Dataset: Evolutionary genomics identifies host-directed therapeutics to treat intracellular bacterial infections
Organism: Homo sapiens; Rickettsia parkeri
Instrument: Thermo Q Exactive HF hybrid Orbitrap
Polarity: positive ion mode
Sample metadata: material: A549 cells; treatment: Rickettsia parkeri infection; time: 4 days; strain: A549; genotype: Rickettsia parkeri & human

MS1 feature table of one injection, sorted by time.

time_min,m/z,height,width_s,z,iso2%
1.11,202.123,2.7e5,7,-,-
1.11,227.015,2.4e5,18,-,-
1.12,273.167,2.2e6,3,1,-
1.12,156.138,1.6e6,3,-,-
1.12,268.063,1.3e6,2,-,-
1.12,282.155,9.4e5,3,-,-
1.12,62.795,7.4e5,2,-,-
1.12,227.164,7.3e5,4,-,-
1.12,144.102,7.0e5,3,-,-
1.12,338.341,6.3e5,6,-,-
1.12,276.144,5.7e5,3,-,-
1.12,280.063,5.2e5,2,-,-
1.12,62.796,4.8e5,2,-,-
1.12,167.107,4.6e5,5,-,-
1.12,109.076,4.2e5,2,-,-
1.12,296.243,3.8e5,2,-,-
1.12,224.149,3.4e5,3,-,-
1.12,90.008,3.1e5,3,-,-
1.12,173.117,3.1e5,4,-,-
1.12,252.181,3.0e5,5,-,-
1.12,185.117,2.9e5,4,-,-
1.12,172.097,2.8e5,5,-,-
1.12,111.080,2.7e5,7,-,-
1.12,237.147,2.6e5,4,-,-
1.12,228.069,2.1e5,16,-,-
1.13,146.027,9.3e5,2,-,-
1.13,258.170,5.0e5,2,-,-
1.13,155.052,4.6e5,2,-,-
1.13,241.143,4.4e5,4,-,-
1.13,193.107,4.1e5,2,-,-
1.13,148.079,3.0e5,2,-,-
1.13,324.165,6.9e5,2,-,-
1.13,210.134,6.0e5,2,-,-
1.13,87.044,5.5e5,2,-,-
1.13,209.153,3.6e5,4,-,-
1.14,157.083,2.2e6,2,-,-
1.14,196.118,2.0e6,2,-,-
1.14,278.160,1.3e6,3,-,-
1.14,252.144,1.3e6,2,-,-
1.14,182.976,1.1e6,9,-,-
1.14,130.086,1.1e6,3,-,-
1.14,235.026,1.0e6,2,-,-
1.14,137.000,9.8e5,6,-,-
1.14,151.096,4.5e5,3,-,-
1.14,276.180,3.4e5,6,-,-
1.14,306.191,3.4e5,3,-,-
1.14,199.169,3.0e5,5,-,-
1.14,298.222,2.6e5,2,-,-
1.14,474.846,2.5e5,10,-,-
1.15,254.160,1.6e6,2,-,-
1.15,228.007,1.1e6,20,-,-
1.15,237.133,8.5e5,2,-,-
1.15,254.047,5.3e5,4,-,-
1.15,334.910,3.7e5,9,-,-
1.15,370.280,3.0e5,2,-,-
1.15,175.108,2.8e5,2,-,-
1.15,399.977,2.7e5,3,-,-
1.15,125.107,2.6e5,3,-,-
1.15,196.549,2.6e5,7,-,-
1.15,188.164,2.2e5,2,-,-
1.15,223.117,2.1e6,2,-,-
1.15,290.160,1.5e6,4,1,-
1.15,370.259,8.2e5,2,-,-
1.15,109.101,7.5e5,4,-,-
1.15,155.107,7.4e5,6,-,-
1.15,133.086,7.1e5,2,-,-
1.15,336.202,6.0e5,4,-,-
1.15,221.994,2.3e5,13,-,-
1.15,336.908,2.2e5,4,-,-
1.15,506.751,2.1e5,9,-,-
1.16,186.149,6.9e5,2,-,-
1.16,216.095,4.5e5,4,-,-
1.16,298.186,3.4e5,2,-,-
1.16,335.221,3.0e5,2,-,-
1.16,77.039,2.8e5,4,-,-
1.16,221.138,2.3e5,3,-,-
1.17,195.123,7.9e5,2,-,-
1.17,151.032,6.5e5,2,-,-
1.17,214.101,4.6e5,5,-,-
1.17,98.972,2.1e5,9,-,-
1.17,145.097,1.4e6,3,-,-
1.17,240.180,1.2e6,3,-,-
1.17,312.238,4.2e5,2,-,-
1.17,87.004,2.3e5,3,-,-
1.17,92.037,2.2e5,15,-,-
1.18,284.170,2.1e6,2,-,-
1.18,200.128,1.8e6,2,-,-
1.18,223.154,1.6e6,2,-,-
1.18,295.211,3.9e5,3,-,-
1.18,159.101,3.2e5,3,-,-
1.18,267.144,2.8e5,2,-,-
1.18,274.128,2.6e5,2,-,-
1.18,281.058,2.2e5,3,-,-
1.19,213.983,1.9e6,19,-,-
1.19,261.072,1.6e6,2,-,-
1.19,182.977,9.9e5,11,-,-
1.19,400.845,6.8e5,6,-,-
1.19,141.091,5.0e5,5,-,-
1.19,304.175,4.9e5,3,-,-
1.19,376.190,4.4e5,2,-,-
